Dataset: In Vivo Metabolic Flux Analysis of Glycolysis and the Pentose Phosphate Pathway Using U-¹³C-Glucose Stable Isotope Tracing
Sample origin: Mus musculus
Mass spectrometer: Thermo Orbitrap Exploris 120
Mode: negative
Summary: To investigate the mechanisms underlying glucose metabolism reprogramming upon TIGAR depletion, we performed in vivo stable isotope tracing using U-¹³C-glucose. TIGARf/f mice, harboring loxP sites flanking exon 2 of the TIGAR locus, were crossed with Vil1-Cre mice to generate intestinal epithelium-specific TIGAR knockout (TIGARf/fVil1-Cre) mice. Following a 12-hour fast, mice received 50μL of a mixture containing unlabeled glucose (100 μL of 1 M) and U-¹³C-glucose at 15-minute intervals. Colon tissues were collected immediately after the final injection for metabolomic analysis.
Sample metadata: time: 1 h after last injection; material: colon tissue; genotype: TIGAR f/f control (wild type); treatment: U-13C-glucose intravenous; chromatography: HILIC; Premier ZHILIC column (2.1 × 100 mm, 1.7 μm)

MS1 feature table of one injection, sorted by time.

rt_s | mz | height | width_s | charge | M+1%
314 | 331.014 | 2.1e5 | 3 | - | -
314 | 323.047 | 1.8e5 | 3 | - | -
314 | 89.024 | 7.3e5 | 6 | - | -
314 | 346.987 | 2.1e5 | 3 | - | -
315 | 147.030 | 5.5e5 | 3 | - | -
315 | 265.083 | 5.4e5 | 2 | 1 | 17
315 | 136.892 | 4.2e5 | 11 | - | -
315 | 117.929 | 3.0e5 | 3 | 1 | 12
315 | 176.895 | 2.9e5 | 9 | - | -
315 | 636.199 | 2.0e5 | 3 | 1 | 37
315 | 243.062 | 2.0e5 | 2 | - | -
316 | 236.953 | 3.2e5 | 12 | - | -
316 | 236.015 | 2.5e5 | 5 | 1 | 26
316 | 154.012 | 2.1e5 | 5 | - | -
316 | 134.895 | 1.3e6 | 7 | - | -
316 | 217.008 | 2.5e5 | 4 | - | -
316 | 201.025 | 2.3e5 | 2 | - | -
316 | 247.971 | 1.7e5 | 6 | - | -
316 | 87.009 | 4.0e5 | 5 | 1 | 7
316 | 135.040 | 1.8e5 | 3 | - | -
317 | 89.044 | 2.4e5 | 5 | - | -
317 | 224.023 | 1.0e6 | 2 | 1 | 18
317 | 334.126 | 4.5e5 | 4 | 1 | 15
317 | 188.056 | 3.6e5 | 1 | - | -
317 | 154.947 | 2.1e5 | 4 | - | -
317 | 124.007 | 6.4e5 | 2 | - | -
317 | 478.048 | 3.2e5 | 3 | 1 | 25
318 | 192.911 | 3.2e5 | 8 | - | -
318 | 201.025 | 2.3e5 | 1 | - | -
318 | 100.934 | 2.3e5 | 3 | - | -
318 | 422.954 | 1.1e6 | 2 | 1 | 13
318 | 669.047 | 4.0e5 | 2 | 1 | 21
318 | 360.984 | 3.2e5 | 3 | - | -
318 | 170.046 | 2.7e5 | 2 | 1 | 15
318 | 401.006 | 2.2e5 | 2 | - | -
318 | 345.010 | 8.3e5 | 3 | 1 | 12
318 | 647.064 | 8.1e5 | 2 | 1 | 23
318 | 114.020 | 5.3e5 | 1 | - | -
318 | 117.929 | 3.8e5 | 6 | - | -
318 | 287.982 | 3.5e5 | 2 | 1 | 10
318 | 442.988 | 3.3e5 | 3 | 1 | 16
318 | 427.014 | 3.2e5 | 3 | 1 | 20
318 | 685.021 | 1.8e5 | 2 | 1 | 22
319 | 253.050 | 5.3e5 | 2 | 1 | 20
319 | 333.059 | 2.4e5 | 2 | - | -
319 | 112.052 | 5.7e5 | 6 | - | -
319 | 275.032 | 1.7e5 | 2 | 1 | 16
320 | 115.004 | 1.2e6 | 3 | - | -
320 | 239.034 | 2.1e5 | 3 | - | -
320 | 217.003 | 9.6e5 | 8 | - | -
320 | 156.030 | 9.4e5 | 2 | 1 | 8
320 | 71.014 | 3.9e5 | 6 | - | -
320 | 112.040 | 2.7e5 | 2 | 1 | 9
320 | 273.966 | 1.1e6 | 2 | 1 | 5
320 | 177.051 | 3.5e5 | 2 | - | -
320 | 278.026 | 1.9e5 | 2 | - | -
321 | 182.043 | 2.7e5 | 3 | - | -
321 | 160.062 | 5.7e5 | 2 | 1 | 8
322 | 382.100 | 3.7e5 | 2 | 1 | 32
322 | 154.062 | 2.4e5 | 7 | 1 | 10
322 | 117.929 | 3.9e5 | 2 | - | -
322 | 147.030 | 3.4e5 | 3 | - | -
322 | 323.146 | 2.8e5 | 3 | 1 | 12
322 | 146.966 | 2.1e5 | 4 | - | -
322 | 114.934 | 1.8e5 | 11 | - | -
323 | 217.003 | 1.0e6 | 15 | - | -
323 | 154.947 | 5.3e5 | 6 | - | -
323 | 172.958 | 3.6e5 | 5 | - | -
323 | 201.025 | 2.9e5 | 12 | - | -
323 | 196.994 | 1.8e5 | 4 | - | -
323 | 232.925 | 1.8e5 | 3 | - | -
323 | 272.883 | 9.3e5 | 12 | - | -
324 | 78.959 | 5.8e5 | 2 | - | -
324 | 88.040 | 3.7e5 | 1 | - | -
324 | 333.059 | 2.6e5 | 2 | - | -
324 | 161.046 | 1.7e5 | 3 | - | -
324 | 96.970 | 1.7e5 | 7 | - | -
324 | 195.906 | 9.6e5 | 12 | - | -
324 | 101.024 | 6.5e5 | 2 | - | -
324 | 192.911 | 3.9e5 | 4 | - | -
324 | 145.014 | 3.1e5 | 2 | 1 | 17
324 | 176.895 | 2.7e5 | 2 | - | -
324 | 480.184 | 1.9e5 | 3 | - | -
325 | 115.004 | 7.2e5 | 4 | - | -
325 | 337.078 | 3.1e5 | 2 | 1 | 17
325 | 173.012 | 2.1e5 | 1 | - | -
325 | 87.009 | 5.2e5 | 7 | - | -
325 | 197.895 | 4.2e5 | 1 | - | -
325 | 596.020 | 2.4e5 | 2 | - | -
325 | 258.038 | 1.3e6 | 2 | 1 | 9
325 | 96.970 | 9.0e5 | 1 | - | -
325 | 212.963 | 7.1e5 | 2 | - | -
325 | 147.030 | 5.9e5 | 5 | - | -
325 | 580.046 | 5.8e5 | 3 | 1 | 17
325 | 365.002 | 4.2e5 | 2 | 1 | 20
325 | 363.033 | 3.1e5 | 2 | - | -
325 | 752.060 | 3.1e5 | 2 | - | -
325 | 230.973 | 2.6e5 | 2 | - | -
325 | 216.854 | 2.2e5 | 3 | - | -
325 | 346.030 | 1.5e6 | 2 | - | -
